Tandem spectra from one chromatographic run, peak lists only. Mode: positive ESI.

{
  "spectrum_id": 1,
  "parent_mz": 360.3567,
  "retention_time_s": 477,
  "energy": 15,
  "peakList": [[360.3565, 100.0], [268.2964, 46.5], [91.0539, 17.3], [270.3109, 5.5], [269.3016, 5.4], [178.0859, 4.6], [268.9168, 2.8], [149.1042, 2.5], [217.1842, 2.5], [298.2918, 2.3]]
}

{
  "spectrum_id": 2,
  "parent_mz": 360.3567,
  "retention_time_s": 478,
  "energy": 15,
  "peakList": [[360.3564, 100.0], [268.2961, 40.9], [269.3002, 10.2], [91.0551, 8.5], [91.0514, 7.4], [241.0493, 3.3], [107.0815, 2.6], [262.1148, 1.9], [288.1872, 1.9], [187.1095, 1.8]]
}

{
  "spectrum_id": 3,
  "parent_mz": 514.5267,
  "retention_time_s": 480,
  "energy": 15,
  "peakList": [[514.5260, 100.0], [422.4607, 31.9], [423.4675, 30.1], [240.2662, 27.3], [422.4702, 24.6], [166.9821, 19.9], [250.7316, 10.6], [400.2172, 10.2], [433.1847, 8.8], [501.2188, 8.8]]
}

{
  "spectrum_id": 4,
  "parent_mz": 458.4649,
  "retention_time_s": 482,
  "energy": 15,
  "peakList": [[458.4654, 100.0], [366.4047, 54.2], [212.2364, 40.8], [367.4056, 14.6], [135.0815, 14.1], [91.0526, 13.5], [371.3028, 10.9], [328.3924, 10.2], [368.4078, 10.0], [123.1150, 8.1]]
}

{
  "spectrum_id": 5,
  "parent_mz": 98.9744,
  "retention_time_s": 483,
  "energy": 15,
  "peakList": [[77.0836, 100.0], [96.1274, 64.6], [87.9251, 53.9], [60.9341, 30.3], [91.9225, 23.1], [85.1206, 21.5]]
}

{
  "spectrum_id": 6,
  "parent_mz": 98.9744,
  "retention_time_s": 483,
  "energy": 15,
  "peakList": [[80.6040, 100.0], [94.9843, 67.3], [93.0930, 19.8], [55.3708, 17.4]]
}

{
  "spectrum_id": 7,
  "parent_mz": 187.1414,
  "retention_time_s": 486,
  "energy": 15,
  "peakList": [[52.9621, 100.0], [122.9532, 75.4], [119.0579, 63.1], [131.0527, 59.8], [121.0021, 58.4], [98.9762, 47.7], [58.0044, 44.6], [173.0573, 40.0], [124.1113, 38.5], [60.0166, 29.2]]
}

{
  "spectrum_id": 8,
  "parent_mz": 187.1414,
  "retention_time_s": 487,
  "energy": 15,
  "peakList": [[124.1113, 100.0], [67.0527, 95.4], [129.0637, 86.0], [143.0585, 74.4], [175.1423, 67.4], [137.9672, 60.4], [152.1056, 53.5], [168.0424, 51.2], [134.0690, 48.8], [116.0131, 48.3]]
}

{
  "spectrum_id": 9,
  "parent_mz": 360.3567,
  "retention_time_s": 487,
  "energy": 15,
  "peakList": [[360.3552, 100.0], [268.2950, 43.6], [91.0538, 8.1], [269.2964, 6.6], [269.3047, 4.8], [253.9767, 4.1], [92.0569, 3.3], [95.0843, 2.8], [242.1431, 2.8], [68.9808, 2.8]]
}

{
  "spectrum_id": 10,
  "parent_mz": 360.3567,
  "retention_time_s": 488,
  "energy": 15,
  "peakList": [[360.3582, 100.0], [268.2975, 30.4], [91.0543, 18.9], [269.3006, 4.3], [92.0497, 3.8], [158.0968, 2.6], [50.9754, 2.3], [310.6871, 1.9], [153.0911, 1.8], [152.1013, 1.7]]
}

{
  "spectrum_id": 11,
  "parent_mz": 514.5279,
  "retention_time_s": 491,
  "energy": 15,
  "peakList": [[514.5266, 100.0], [422.4642, 55.8], [423.4729, 16.8], [349.9872, 14.6], [240.2653, 11.6], [426.1256, 10.3], [346.1848, 9.4], [91.0528, 8.9], [170.0245, 8.3], [431.0107, 8.3]]
}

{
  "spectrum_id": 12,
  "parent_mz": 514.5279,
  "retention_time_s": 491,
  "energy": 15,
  "peakList": [[514.5270, 100.0], [422.4729, 25.3], [240.2650, 23.4], [423.4648, 15.6], [452.1068, 9.8], [91.0531, 8.2], [241.2711, 7.3], [422.4573, 6.1], [292.7326, 6.0], [498.4493, 5.4]]
}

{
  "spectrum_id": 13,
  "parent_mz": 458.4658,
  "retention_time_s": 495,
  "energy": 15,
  "peakList": [[458.4640, 100.0], [366.4029, 79.9], [212.2345, 29.7], [367.4079, 14.7], [268.7728, 12.3], [368.4070, 12.1], [362.8629, 11.1], [416.7619, 10.1], [367.3970, 7.1], [296.1272, 6.5]]
}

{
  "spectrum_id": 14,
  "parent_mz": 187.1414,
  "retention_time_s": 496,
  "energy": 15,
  "peakList": [[158.8377, 100.0], [86.9336, 79.7], [118.0911, 56.5], [98.0050, 52.2], [155.0725, 47.8], [124.9699, 44.9], [122.9538, 42.0], [70.8821, 37.7], [137.0060, 31.9], [118.0626, 29.0]]
}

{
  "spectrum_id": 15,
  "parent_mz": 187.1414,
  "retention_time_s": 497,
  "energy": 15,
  "peakList": [[107.0838, 100.0], [122.9526, 47.1], [153.0445, 41.2], [154.0298, 39.7], [85.9747, 36.8], [160.0735, 30.9], [138.9470, 30.5], [152.1024, 29.4], [117.0408, 27.9], [140.9654, 27.9]]
}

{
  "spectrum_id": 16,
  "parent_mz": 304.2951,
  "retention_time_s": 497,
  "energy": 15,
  "peakList": [[304.2947, 100.0], [91.0535, 44.5], [212.2328, 37.6], [212.2389, 21.2], [213.2372, 9.5], [92.0566, 5.3], [92.0486, 4.5], [268.9188, 4.0], [262.2103, 3.4], [182.0443, 2.9]]
}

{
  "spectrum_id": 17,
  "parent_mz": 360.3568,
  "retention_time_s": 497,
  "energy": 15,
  "peakList": [[360.3564, 100.0], [268.2958, 62.0], [91.0525, 18.9], [269.2983, 8.8], [313.0045, 4.7], [260.8726, 4.1], [192.0567, 3.8], [302.8838, 2.8], [349.9893, 2.8], [258.1389, 2.4]]
}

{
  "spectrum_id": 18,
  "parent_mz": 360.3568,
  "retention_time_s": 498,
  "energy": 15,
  "peakList": [[360.3567, 100.0], [268.2947, 53.0], [91.0534, 18.4], [269.3044, 5.8], [269.2965, 5.6], [65.0391, 3.1], [150.0773, 2.4], [274.8170, 2.3], [202.1307, 2.1], [134.0952, 1.6]]
}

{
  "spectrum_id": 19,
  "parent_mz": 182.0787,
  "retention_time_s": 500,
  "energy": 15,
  "peakList": [[145.8201, 100.0], [160.8614, 88.2], [122.0774, 78.4], [82.9259, 64.7], [161.8307, 60.8], [171.8604, 60.6], [151.8468, 58.8], [154.0838, 58.8], [87.9455, 51.0], [126.0894, 49.0]]
}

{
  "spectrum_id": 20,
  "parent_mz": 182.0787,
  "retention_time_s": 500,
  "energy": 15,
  "peakList": [[98.9745, 100.0], [93.0555, 67.2], [83.0839, 44.8], [76.9568, 43.3], [126.0914, 35.8], [106.0640, 29.3], [136.0854, 26.9], [100.9698, 22.4], [165.0627, 22.4]]
}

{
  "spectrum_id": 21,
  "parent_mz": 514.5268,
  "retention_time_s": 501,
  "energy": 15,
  "peakList": [[514.5245, 100.0], [422.4648, 53.4], [240.2686, 19.1], [423.4716, 17.8], [240.2623, 17.6], [82.0000, 9.9], [504.6038, 9.0], [317.1636, 8.5], [333.1521, 8.2], [311.1834, 7.9]]
}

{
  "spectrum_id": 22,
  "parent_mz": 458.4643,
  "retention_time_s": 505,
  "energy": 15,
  "peakList": [[458.4650, 100.0], [366.4032, 51.4], [212.2359, 38.5], [367.4038, 27.4], [389.3523, 16.1], [366.4133, 12.7], [365.3475, 11.4], [356.1453, 10.9], [199.2221, 10.7], [307.0946, 10.4]]
}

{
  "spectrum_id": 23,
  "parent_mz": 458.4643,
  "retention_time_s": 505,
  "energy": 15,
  "peakList": [[458.4703, 100.0], [366.4046, 71.2], [458.4592, 52.1], [367.4094, 18.0], [130.0511, 15.5], [430.9943, 15.0], [320.8989, 13.2], [305.1439, 13.0], [306.1383, 11.8], [173.0929, 9.8]]
}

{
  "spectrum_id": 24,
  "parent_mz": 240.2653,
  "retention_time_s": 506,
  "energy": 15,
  "peakList": [[240.2621, 100.0], [121.0627, 46.6], [228.8936, 45.7], [80.9947, 44.8], [158.1705, 41.4], [226.0439, 41.4], [150.0910, 35.4], [232.0472, 35.4], [225.7467, 30.2], [98.9745, 29.3]]
}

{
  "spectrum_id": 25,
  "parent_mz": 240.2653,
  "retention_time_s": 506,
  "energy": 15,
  "peakList": [[240.2644, 100.0], [116.0293, 56.5], [85.9049, 45.9], [117.0441, 41.0], [109.0436, 37.7], [144.0135, 27.7], [173.0888, 22.9], [147.0987, 22.0], [122.9550, 22.0], [196.0574, 21.3]]
}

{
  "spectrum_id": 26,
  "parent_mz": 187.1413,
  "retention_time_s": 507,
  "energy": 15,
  "peakList": [[67.0520, 100.0], [124.1095, 74.5], [70.9733, 74.2], [121.0598, 72.3], [125.1164, 70.2], [126.9161, 70.2], [66.0764, 61.7], [100.1145, 61.7], [155.8345, 51.1], [182.1459, 51.1]]
}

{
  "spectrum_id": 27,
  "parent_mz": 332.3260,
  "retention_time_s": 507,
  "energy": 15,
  "peakList": [[332.3260, 100.0], [240.2652, 45.7], [91.0535, 20.0], [241.2665, 4.4], [92.0570, 2.9], [241.2726, 2.3]]
}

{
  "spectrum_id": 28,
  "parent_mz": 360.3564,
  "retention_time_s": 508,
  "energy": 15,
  "peakList": [[360.3580, 100.0], [268.2974, 53.2], [91.0523, 10.7], [269.2980, 10.0], [92.0569, 3.5], [150.0391, 2.2], [112.0477, 2.0], [203.1213, 1.9], [326.9711, 1.8], [97.0995, 1.6]]
}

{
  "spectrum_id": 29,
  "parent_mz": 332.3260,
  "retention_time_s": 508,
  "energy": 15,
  "peakList": [[332.3268, 100.0], [240.2652, 46.6], [91.0534, 20.6], [241.2681, 10.0]]
}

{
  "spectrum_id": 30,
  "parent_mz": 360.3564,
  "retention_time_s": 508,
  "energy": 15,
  "peakList": [[360.3582, 100.0], [268.2956, 46.3], [91.0540, 17.6], [269.2970, 4.8], [169.0326, 3.9], [144.0780, 3.1], [313.1189, 3.1], [196.0748, 2.9], [121.0288, 2.5], [129.0623, 2.4]]
}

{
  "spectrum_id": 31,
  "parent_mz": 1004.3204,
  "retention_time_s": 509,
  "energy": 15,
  "peakList": [[497.3337, 100.0], [1004.3201, 43.3], [428.0294, 27.9], [498.3364, 22.9], [136.0609, 12.6], [395.2670, 11.4], [261.1264, 7.4], [499.3307, 6.8], [99.0543, 4.8], [429.0285, 3.9]]
}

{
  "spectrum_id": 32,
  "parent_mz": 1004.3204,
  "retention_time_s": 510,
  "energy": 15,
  "peakList": [[497.3323, 100.0], [1004.3178, 44.6], [498.3378, 38.4], [428.0316, 26.4], [395.2672, 12.1], [499.3422, 8.7], [136.0600, 8.4], [499.3275, 7.4], [159.0549, 5.2], [261.1240, 4.5]]
}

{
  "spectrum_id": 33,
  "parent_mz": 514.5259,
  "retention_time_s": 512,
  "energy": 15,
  "peakList": [[514.5276, 100.0], [422.4645, 32.2], [423.4698, 22.2], [240.2632, 19.6], [321.8331, 10.5], [388.1953, 8.9], [419.9221, 8.8], [247.2614, 8.7], [347.0397, 8.2], [423.4558, 8.1]]
}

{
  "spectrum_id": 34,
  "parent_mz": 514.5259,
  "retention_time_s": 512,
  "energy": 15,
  "peakList": [[514.5257, 100.0], [422.4675, 54.2], [240.2641, 42.3], [423.4675, 16.6], [226.2531, 9.3], [459.3603, 7.7], [441.2134, 6.4], [339.4190, 6.1], [323.3403, 5.8], [268.2909, 5.5]]
}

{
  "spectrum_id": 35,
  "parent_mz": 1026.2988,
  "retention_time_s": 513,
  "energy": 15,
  "peakList": [[1026.3029, 100.0], [1004.3146, 78.8], [497.3321, 76.3], [1005.3262, 71.4], [1004.3332, 40.3], [330.0580, 34.2], [617.2852, 34.0], [417.2436, 33.1], [599.2759, 29.6], [450.0108, 16.5]]
}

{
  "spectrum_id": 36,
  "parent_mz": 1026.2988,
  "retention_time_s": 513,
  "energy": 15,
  "peakList": [[1026.3059, 100.0], [497.3349, 67.6], [417.2466, 44.5], [498.3340, 41.8], [617.2892, 39.9], [330.0551, 36.5], [599.2776, 17.9], [312.0425, 15.2], [487.9253, 13.8], [450.0104, 13.2]]
}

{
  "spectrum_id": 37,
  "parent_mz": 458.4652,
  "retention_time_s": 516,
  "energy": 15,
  "peakList": [[366.4068, 100.0], [458.4619, 89.3], [367.4091, 26.3], [212.2365, 22.4], [195.9549, 16.6], [438.8337, 16.4], [118.9634, 16.0], [334.7661, 15.4], [121.1569, 13.9], [341.9726, 13.9]]
}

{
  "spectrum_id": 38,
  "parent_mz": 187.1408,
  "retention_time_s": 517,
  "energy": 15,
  "peakList": [[79.0538, 100.0], [142.0490, 50.0], [147.0076, 44.9], [122.9557, 33.7], [140.9651, 32.6], [105.0668, 31.6], [93.0579, 31.4], [122.1094, 18.4], [76.8941, 15.3], [94.0603, 15.3]]
}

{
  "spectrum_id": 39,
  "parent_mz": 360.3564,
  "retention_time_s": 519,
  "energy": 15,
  "peakList": [[360.3571, 100.0], [268.2945, 50.3], [91.0528, 22.3], [269.3064, 4.2], [269.2962, 4.1], [92.0563, 4.1], [135.0789, 3.1], [270.2986, 2.5], [165.1625, 2.3], [149.0910, 2.1]]
}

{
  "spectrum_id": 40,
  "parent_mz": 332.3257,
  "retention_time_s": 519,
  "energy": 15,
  "peakList": [[332.3268, 100.0], [240.2651, 48.9], [91.0530, 14.2], [241.2680, 7.3]]
}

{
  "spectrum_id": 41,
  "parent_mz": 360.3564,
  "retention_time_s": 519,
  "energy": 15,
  "peakList": [[360.3565, 100.0], [268.2950, 56.4], [269.2966, 19.9], [91.0531, 16.0], [181.0824, 3.7], [92.0556, 2.2], [96.0416, 2.0], [268.8403, 2.0], [320.1397, 1.9], [82.0297, 1.8]]
}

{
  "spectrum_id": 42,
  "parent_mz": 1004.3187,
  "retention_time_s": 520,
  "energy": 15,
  "peakList": [[497.3326, 100.0], [1004.3189, 50.1], [498.3357, 30.3], [428.0299, 19.4], [136.0600, 8.0], [499.3352, 7.9], [395.2662, 7.4], [261.1224, 4.4]]
}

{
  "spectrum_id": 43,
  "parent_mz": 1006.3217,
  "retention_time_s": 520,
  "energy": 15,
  "peakList": [[498.3361, 100.0], [497.3335, 65.6], [499.3339, 48.9], [1006.3244, 39.0], [428.0295, 19.9], [136.0603, 11.3], [500.3358, 8.3], [395.2672, 7.9], [261.1226, 6.6], [429.0279, 6.5]]
}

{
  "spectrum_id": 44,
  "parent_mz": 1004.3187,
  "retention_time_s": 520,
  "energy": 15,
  "peakList": [[497.3326, 100.0], [1004.3188, 46.3], [498.3358, 29.9], [428.0293, 18.4], [136.0596, 8.9], [499.3351, 7.9], [395.2655, 7.6], [261.1228, 4.6]]
}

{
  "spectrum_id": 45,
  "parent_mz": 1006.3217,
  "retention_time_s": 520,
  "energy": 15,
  "peakList": [[498.3356, 100.0], [497.3323, 70.6], [499.3335, 48.1], [1006.3206, 43.2], [428.0294, 25.1], [136.0593, 13.0], [500.3345, 10.3], [1004.3194, 9.7], [395.2658, 8.7], [261.1215, 7.7]]
}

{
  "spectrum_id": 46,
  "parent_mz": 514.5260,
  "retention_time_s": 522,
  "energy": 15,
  "peakList": [[514.5264, 100.0], [240.2644, 72.3], [422.4611, 25.4], [422.4708, 21.7], [423.4706, 19.4], [158.0723, 18.8], [170.8561, 16.3], [89.9926, 15.8], [330.0560, 15.8], [239.0031, 14.1]]
}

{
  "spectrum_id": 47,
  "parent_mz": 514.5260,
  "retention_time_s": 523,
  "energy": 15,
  "peakList": [[514.5251, 100.0], [422.4629, 65.8], [423.4643, 17.2], [136.0587, 16.0], [240.2634, 15.1], [241.2679, 12.2], [407.2692, 12.2], [353.0273, 11.1], [185.0918, 9.8], [431.9905, 8.1]]
}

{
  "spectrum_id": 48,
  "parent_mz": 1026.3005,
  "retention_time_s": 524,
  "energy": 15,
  "peakList": [[1026.2968, 100.0], [1004.3165, 75.2], [497.3327, 71.8], [330.0536, 56.8], [1005.3227, 53.3], [599.2789, 33.8], [417.2485, 24.7], [498.3354, 17.4], [617.2855, 16.6], [600.2881, 14.3]]
}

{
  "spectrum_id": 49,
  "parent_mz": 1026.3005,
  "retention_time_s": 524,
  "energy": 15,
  "peakList": [[1026.2958, 100.0], [497.3333, 62.3], [330.0556, 41.8], [599.2812, 22.9], [498.3308, 22.8], [417.2455, 21.9], [617.2952, 19.5], [600.2809, 16.6], [407.2627, 12.3], [617.2788, 10.9]]
}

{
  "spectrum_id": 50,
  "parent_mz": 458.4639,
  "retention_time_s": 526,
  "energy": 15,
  "peakList": [[458.4658, 100.0], [366.4040, 72.5], [212.2380, 31.6], [367.4108, 24.1], [307.3032, 13.9], [303.7541, 12.5], [135.8974, 11.3], [430.5041, 11.1], [70.9681, 10.8], [198.2148, 10.7]]
}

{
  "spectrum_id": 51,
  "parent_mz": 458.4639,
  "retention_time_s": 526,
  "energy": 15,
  "peakList": [[458.4635, 100.0], [366.4029, 32.8], [212.2346, 28.7], [367.4101, 9.7], [366.4146, 6.7], [192.1009, 6.2], [244.0921, 5.5], [322.1940, 5.5], [368.4146, 5.5], [109.1010, 5.3]]
}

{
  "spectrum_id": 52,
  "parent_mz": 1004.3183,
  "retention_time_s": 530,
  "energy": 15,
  "peakList": [[497.3326, 100.0], [1004.3197, 41.4], [498.3353, 31.0], [428.0301, 22.8], [136.0597, 8.4], [395.2647, 7.4], [261.1232, 5.6]]
}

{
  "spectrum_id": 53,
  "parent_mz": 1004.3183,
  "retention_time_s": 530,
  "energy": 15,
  "peakList": [[497.3327, 100.0], [1004.3182, 49.1], [498.3361, 30.1], [428.0294, 21.4], [136.0609, 10.5], [395.2669, 6.1], [261.1217, 4.7], [159.0563, 4.4], [499.3420, 4.2], [499.3260, 3.6]]
}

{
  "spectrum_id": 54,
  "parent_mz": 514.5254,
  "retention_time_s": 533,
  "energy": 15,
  "peakList": [[514.5305, 100.0], [422.4681, 81.0], [514.5192, 66.7], [240.2656, 52.3], [423.4718, 51.3], [330.8596, 22.2], [446.6954, 22.0], [286.9201, 19.8], [383.1990, 18.2], [432.1289, 18.2]]
}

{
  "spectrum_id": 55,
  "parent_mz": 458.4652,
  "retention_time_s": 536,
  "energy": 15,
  "peakList": [[458.4625, 100.0], [366.4072, 43.0], [366.3983, 22.2], [367.4064, 13.8], [212.2339, 10.5], [200.1086, 9.9], [212.2393, 9.5], [318.1347, 7.7], [424.0934, 7.6], [171.1015, 7.4]]
}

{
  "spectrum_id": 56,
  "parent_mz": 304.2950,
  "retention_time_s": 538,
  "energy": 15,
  "peakList": [[304.2947, 100.0], [91.0536, 40.6], [212.2361, 39.1], [212.2315, 18.2], [213.2379, 13.1], [148.0848, 4.4], [215.0725, 2.7], [175.0747, 2.4], [135.0773, 2.0], [243.0312, 1.9]]
}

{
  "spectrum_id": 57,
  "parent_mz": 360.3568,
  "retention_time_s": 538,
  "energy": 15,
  "peakList": [[360.3583, 100.0], [268.2950, 32.3], [91.0530, 15.9], [92.0549, 3.1], [215.1184, 2.6], [323.0096, 2.2], [134.0690, 2.1], [311.1003, 2.1], [269.2973, 1.9], [268.9245, 1.8]]
}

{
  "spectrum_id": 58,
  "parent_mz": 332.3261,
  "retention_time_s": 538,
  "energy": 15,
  "peakList": [[332.3263, 100.0], [240.2648, 65.6], [91.0530, 27.1], [241.2686, 9.9], [92.0559, 3.0]]
}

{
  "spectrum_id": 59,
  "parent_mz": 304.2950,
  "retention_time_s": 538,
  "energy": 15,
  "peakList": [[304.2944, 100.0], [212.2338, 58.1], [91.0533, 31.2], [92.0558, 8.7], [213.2382, 6.0], [227.1473, 4.5], [276.2126, 4.4], [157.0478, 2.6], [115.1297, 2.5], [170.0542, 2.5]]
}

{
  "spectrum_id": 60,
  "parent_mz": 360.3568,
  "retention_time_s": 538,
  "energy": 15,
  "peakList": [[360.3574, 100.0], [268.2973, 52.9], [91.0532, 13.9], [269.3001, 11.7], [269.2936, 3.1], [255.0665, 2.4], [92.0539, 1.9], [106.0638, 1.8], [270.2973, 1.8], [264.9247, 1.7]]
}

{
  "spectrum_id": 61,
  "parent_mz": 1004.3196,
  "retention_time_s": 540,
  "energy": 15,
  "peakList": [[497.3328, 100.0], [498.3370, 50.0], [1004.3177, 38.9], [428.0302, 37.1], [136.0609, 22.2], [395.2670, 12.4], [429.0310, 11.0], [499.3340, 9.9], [687.4860, 9.8], [261.1245, 6.7]]
}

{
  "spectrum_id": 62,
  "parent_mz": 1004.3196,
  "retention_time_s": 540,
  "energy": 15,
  "peakList": [[497.3322, 100.0], [1004.3212, 55.4], [498.3353, 36.0], [428.0276, 26.3], [136.0604, 16.7], [261.1251, 10.5], [499.3349, 10.3], [498.3266, 10.0], [428.0353, 8.8], [395.2638, 6.0]]
}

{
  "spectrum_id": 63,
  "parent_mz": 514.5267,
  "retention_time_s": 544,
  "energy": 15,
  "peakList": [[514.5278, 100.0], [422.4634, 49.7], [240.2658, 37.0], [423.4623, 26.1], [334.1478, 15.4], [454.0312, 12.7], [70.0930, 10.1], [241.2676, 9.8], [187.8175, 8.9], [254.0908, 8.8]]
}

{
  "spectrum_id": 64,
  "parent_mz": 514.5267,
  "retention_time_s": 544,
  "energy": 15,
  "peakList": [[514.5254, 100.0], [422.4649, 41.8], [240.2628, 24.3], [423.4670, 19.3], [450.1043, 8.6], [241.2688, 8.3], [313.1856, 7.4], [422.4781, 6.6], [228.0704, 5.9], [280.1630, 5.7]]
}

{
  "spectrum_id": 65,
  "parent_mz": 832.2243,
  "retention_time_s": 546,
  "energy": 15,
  "peakList": [[355.0648, 100.0], [266.9964, 35.8], [221.0835, 29.4], [356.0633, 29.4], [281.0477, 27.5], [832.2366, 23.1], [832.2138, 19.0], [341.0125, 17.8], [147.0648, 17.7], [282.0485, 15.4]]
}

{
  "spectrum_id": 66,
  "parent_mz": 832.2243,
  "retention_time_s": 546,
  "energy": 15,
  "peakList": [[355.0644, 100.0], [356.0639, 61.4], [221.0830, 43.9], [281.0465, 37.5], [341.0127, 27.9], [266.9924, 23.9], [147.0643, 21.4], [73.0458, 17.1], [282.0504, 16.8], [357.0611, 16.2]]
}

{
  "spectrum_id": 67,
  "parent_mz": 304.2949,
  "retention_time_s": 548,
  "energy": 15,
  "peakList": [[304.2946, 100.0], [212.2332, 56.5], [91.0532, 42.6], [213.2352, 16.1], [254.7470, 2.8], [301.3203, 2.8], [277.0087, 2.6], [184.1084, 2.5], [240.9398, 2.5], [163.1223, 2.1]]
}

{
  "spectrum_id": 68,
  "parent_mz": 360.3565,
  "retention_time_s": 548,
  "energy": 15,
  "peakList": [[360.3560, 100.0], [268.2960, 70.0], [91.0538, 30.8], [269.3013, 9.2], [197.8993, 2.8], [176.0913, 2.8], [92.0569, 2.6], [258.8807, 2.4], [107.0837, 2.4], [169.0978, 2.2]]
}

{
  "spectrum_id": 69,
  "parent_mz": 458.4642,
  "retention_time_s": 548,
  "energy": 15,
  "peakList": [[366.4037, 100.0], [458.4627, 82.0], [367.3982, 12.8], [194.1127, 11.7], [305.1491, 9.6], [397.1508, 9.2], [120.0512, 8.3], [145.0986, 7.9], [236.1819, 7.6], [188.0498, 7.4]]
}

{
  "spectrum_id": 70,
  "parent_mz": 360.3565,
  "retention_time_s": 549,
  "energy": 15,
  "peakList": [[360.3568, 100.0], [268.2951, 66.7], [91.0540, 16.8], [269.2980, 5.3], [175.1105, 2.7], [308.1045, 2.3], [306.6964, 2.1]]
}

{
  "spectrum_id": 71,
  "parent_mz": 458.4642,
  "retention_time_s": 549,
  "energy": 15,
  "peakList": [[458.4674, 100.0], [366.4036, 44.1], [378.1541, 13.1], [212.2325, 12.6], [58.0638, 9.4], [417.9957, 9.4], [136.0608, 8.8], [367.4116, 8.3], [419.3512, 8.3], [350.2019, 8.1]]
}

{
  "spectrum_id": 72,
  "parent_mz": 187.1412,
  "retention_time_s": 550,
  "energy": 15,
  "peakList": [[126.1282, 100.0], [140.9637, 49.0], [79.0533, 48.3], [124.1079, 38.3], [105.0669, 36.7], [118.0037, 32.9], [106.0639, 32.7], [140.9689, 31.8], [160.0952, 31.7], [170.0401, 31.7]]
}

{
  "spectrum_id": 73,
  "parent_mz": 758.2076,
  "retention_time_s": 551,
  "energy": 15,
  "peakList": [[281.0462, 100.0], [221.0816, 29.9], [341.0080, 29.5], [429.0829, 27.9], [326.9639, 19.8], [207.0297, 19.5], [689.0384, 16.8], [341.0176, 15.7], [147.0636, 15.2], [148.0674, 12.9]]
}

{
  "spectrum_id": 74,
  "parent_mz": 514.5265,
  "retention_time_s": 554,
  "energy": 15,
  "peakList": [[514.5258, 100.0], [422.4660, 52.8], [423.4775, 19.9], [101.1286, 14.4], [422.4559, 11.7], [92.0260, 10.6], [437.0804, 10.6], [255.1054, 9.3], [230.8215, 8.8], [506.6673, 8.8]]
}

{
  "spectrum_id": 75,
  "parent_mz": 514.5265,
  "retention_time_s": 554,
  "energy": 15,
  "peakList": [[514.5226, 100.0], [422.4636, 75.1], [423.4660, 11.6], [226.2460, 8.3], [469.6731, 7.9], [271.2659, 7.7], [225.9419, 7.0], [233.0841, 6.7], [323.6959, 6.4], [445.6591, 6.2]]
}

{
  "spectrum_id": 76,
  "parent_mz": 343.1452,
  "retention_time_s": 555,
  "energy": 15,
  "peakList": [[206.0951, 100.0], [188.0858, 67.1], [343.1482, 49.0], [240.2312, 20.3], [135.9318, 15.8], [226.1040, 14.6], [302.9054, 14.6], [79.0542, 14.0], [259.8712, 13.1], [327.9656, 12.5]]
}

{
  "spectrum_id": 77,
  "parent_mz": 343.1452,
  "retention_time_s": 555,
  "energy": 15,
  "peakList": [[343.1460, 100.0], [206.0969, 85.0], [160.0927, 83.5], [178.1021, 74.5], [188.0868, 62.5], [240.2283, 34.5], [205.0890, 34.0], [95.0827, 25.5], [325.1397, 25.3], [205.1168, 24.7]]
}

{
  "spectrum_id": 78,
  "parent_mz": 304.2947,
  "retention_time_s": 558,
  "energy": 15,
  "peakList": [[304.2953, 100.0], [212.2338, 81.8], [91.0533, 30.8], [213.2382, 13.2], [143.0861, 4.7], [92.0562, 4.5], [131.8427, 3.4], [199.0940, 2.5]]
}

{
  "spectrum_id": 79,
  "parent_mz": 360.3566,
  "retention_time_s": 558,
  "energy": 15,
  "peakList": [[360.3561, 100.0], [268.2938, 53.9], [91.0527, 15.7], [269.2971, 8.9], [269.3027, 6.0], [228.0563, 3.7], [222.9069, 2.9], [117.0536, 2.7], [91.0571, 2.5], [240.0007, 2.4]]
}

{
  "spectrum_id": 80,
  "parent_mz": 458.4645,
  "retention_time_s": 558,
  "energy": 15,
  "peakList": [[458.4687, 100.0], [212.2333, 41.2], [366.4039, 40.9], [300.1189, 28.5], [395.1543, 25.6], [198.2199, 18.9], [380.0777, 17.8], [426.1658, 17.8], [226.1037, 16.0], [304.1274, 15.3]]
}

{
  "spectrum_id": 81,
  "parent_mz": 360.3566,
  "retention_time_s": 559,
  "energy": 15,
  "peakList": [[360.3560, 100.0], [268.2951, 41.7], [91.0537, 27.2], [269.3002, 9.1], [268.7857, 3.2], [353.3501, 2.8], [135.0766, 2.7], [105.0685, 2.6], [284.1596, 2.4], [211.1186, 2.4]]
}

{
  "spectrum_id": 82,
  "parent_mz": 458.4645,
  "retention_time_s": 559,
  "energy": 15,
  "peakList": [[366.4033, 100.0], [458.4650, 83.1], [212.2321, 40.9], [367.4071, 12.7], [213.2375, 11.3], [393.0040, 10.5], [155.1219, 9.9], [258.1292, 9.9], [247.0374, 9.3], [193.0970, 8.5]]
}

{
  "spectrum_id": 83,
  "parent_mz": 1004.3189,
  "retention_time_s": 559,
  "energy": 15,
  "peakList": [[497.3319, 100.0], [1004.3168, 53.5], [498.3351, 30.8], [428.0295, 23.4], [136.0596, 11.9], [499.3356, 8.3], [261.1217, 7.9], [395.2663, 7.4], [410.0202, 4.1], [499.3251, 3.5]]
}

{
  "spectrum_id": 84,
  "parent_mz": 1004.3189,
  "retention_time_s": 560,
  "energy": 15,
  "peakList": [[497.3330, 100.0], [1004.3190, 44.1], [498.3359, 30.6], [428.0305, 18.3], [499.3344, 9.6], [395.2667, 7.5], [136.0599, 7.2], [261.1223, 6.9]]
}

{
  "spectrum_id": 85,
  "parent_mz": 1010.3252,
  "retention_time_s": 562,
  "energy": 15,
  "peakList": [[497.3334, 100.0], [1010.3218, 99.5], [498.3309, 45.0], [434.0386, 39.6], [330.0535, 37.8], [583.2991, 35.4], [401.2753, 33.0], [601.3156, 32.7], [602.3196, 21.8], [298.9892, 13.2]]
}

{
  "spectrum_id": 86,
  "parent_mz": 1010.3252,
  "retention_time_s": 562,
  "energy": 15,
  "peakList": [[497.3288, 100.0], [1010.3234, 93.4], [601.3175, 41.7], [498.3372, 37.9], [583.3090, 27.7], [401.2728, 27.5], [434.0375, 26.4], [330.0508, 22.5], [331.0533, 11.2], [602.3226, 10.8]]
}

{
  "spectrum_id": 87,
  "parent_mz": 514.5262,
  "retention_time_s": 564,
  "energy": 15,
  "peakList": [[514.5259, 100.0], [422.4644, 78.0], [240.2610, 40.8], [423.4590, 13.7], [411.9035, 11.0], [213.1290, 10.7], [448.7651, 10.5], [241.2705, 9.5], [399.2189, 9.5], [354.3757, 9.1]]
}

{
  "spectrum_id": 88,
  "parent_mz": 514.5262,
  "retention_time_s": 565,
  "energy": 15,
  "peakList": [[514.5278, 100.0], [422.4665, 76.0], [240.2640, 22.1], [423.4747, 15.6], [301.1896, 9.6], [199.1111, 9.5], [505.7818, 9.5], [136.0593, 8.7], [371.8363, 7.3], [507.8246, 7.3]]
}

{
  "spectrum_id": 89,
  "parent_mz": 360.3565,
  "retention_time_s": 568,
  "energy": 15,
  "peakList": [[360.3564, 100.0], [268.2958, 54.1], [91.0532, 30.4], [135.0792, 4.3], [269.2968, 4.0], [297.1434, 3.3], [147.1228, 3.0], [182.1400, 2.9], [269.3048, 2.8], [209.0648, 2.5]]
}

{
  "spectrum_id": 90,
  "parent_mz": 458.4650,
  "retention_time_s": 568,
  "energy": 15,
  "peakList": [[458.4641, 100.0], [366.3990, 18.8], [366.4062, 18.5], [212.2335, 15.0], [78.0499, 11.4], [366.4133, 10.2], [277.2286, 10.1], [406.1641, 9.1], [410.1642, 8.6], [367.4035, 8.0]]
}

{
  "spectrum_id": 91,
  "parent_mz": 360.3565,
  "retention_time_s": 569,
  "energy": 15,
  "peakList": [[360.3571, 100.0], [268.2966, 45.8], [91.0532, 18.9], [269.2967, 10.0], [92.0557, 3.8], [279.7217, 3.2], [267.1242, 2.5], [303.1640, 2.2], [65.0376, 2.1], [83.0872, 2.1]]
}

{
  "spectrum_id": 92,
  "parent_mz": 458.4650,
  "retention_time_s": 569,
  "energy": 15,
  "peakList": [[458.4645, 100.0], [366.4051, 51.9], [212.2352, 44.0], [367.4051, 26.9], [147.0798, 10.4], [198.2172, 10.0], [379.1664, 9.2], [185.1050, 8.6], [403.0584, 8.6], [263.0177, 8.5]]
}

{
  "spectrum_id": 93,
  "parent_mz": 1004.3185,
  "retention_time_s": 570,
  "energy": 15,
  "peakList": [[497.3343, 100.0], [498.3360, 41.3], [1004.3174, 37.5], [428.0294, 27.7], [136.0612, 11.2], [395.2651, 7.7], [499.3409, 5.9], [261.1243, 5.8], [429.0275, 5.3], [184.0943, 4.6]]
}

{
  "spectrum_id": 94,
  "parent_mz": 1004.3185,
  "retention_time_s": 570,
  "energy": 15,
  "peakList": [[497.3311, 100.0], [498.3374, 26.5], [1004.3160, 23.1], [428.0318, 21.1], [136.0612, 13.3], [499.3323, 6.1], [751.6624, 4.8], [395.2729, 4.6], [395.2583, 4.0], [485.5412, 3.6]]
}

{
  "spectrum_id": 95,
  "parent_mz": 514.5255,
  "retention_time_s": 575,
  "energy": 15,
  "peakList": [[514.5267, 100.0], [422.4656, 38.9], [240.2660, 28.6], [423.4729, 19.9], [457.0958, 11.6], [241.2659, 9.7], [434.1451, 8.7], [175.9659, 8.1], [95.0833, 7.9], [424.4735, 7.9]]
}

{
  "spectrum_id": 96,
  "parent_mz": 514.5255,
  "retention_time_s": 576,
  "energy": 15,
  "peakList": [[514.5249, 100.0], [422.4632, 36.7], [240.2680, 9.8], [226.2496, 7.4], [342.1653, 7.4], [423.4685, 7.2], [424.4627, 6.1], [301.1334, 5.8], [241.2630, 5.4], [180.0823, 5.1]]
}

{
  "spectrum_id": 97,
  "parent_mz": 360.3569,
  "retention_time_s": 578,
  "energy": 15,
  "peakList": [[360.3578, 100.0], [268.2949, 32.6], [91.0530, 18.2], [269.2971, 8.9], [274.1318, 2.8], [269.3078, 2.5], [147.0096, 2.3], [178.0876, 2.2], [154.0504, 2.1], [339.1494, 1.9]]
}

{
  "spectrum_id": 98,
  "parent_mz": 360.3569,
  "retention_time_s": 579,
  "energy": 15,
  "peakList": [[360.3559, 100.0], [268.2958, 55.6], [91.0538, 27.9], [154.0839, 5.2], [269.2940, 4.4], [269.3001, 4.4], [270.3036, 3.0], [208.0977, 3.0], [58.0633, 2.8], [274.7250, 2.6]]
}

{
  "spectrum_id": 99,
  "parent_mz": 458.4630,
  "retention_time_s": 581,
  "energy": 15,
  "peakList": [[458.4654, 100.0], [366.4078, 75.8], [212.2334, 48.2], [263.1533, 25.5], [213.2340, 25.3], [154.0866, 17.6], [388.2882, 16.8], [368.4087, 16.6], [396.7555, 16.6], [382.1581, 14.6]]
}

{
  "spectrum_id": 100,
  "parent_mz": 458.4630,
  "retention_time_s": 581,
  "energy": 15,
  "peakList": [[366.4041, 100.0], [458.4608, 89.0], [212.2327, 30.8], [367.4067, 23.1], [293.1443, 17.0], [254.1127, 15.7], [217.0878, 14.4], [248.0659, 14.1], [107.0485, 12.8], [379.1666, 11.9]]
}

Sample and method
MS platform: Waters SYNAPT G2-S
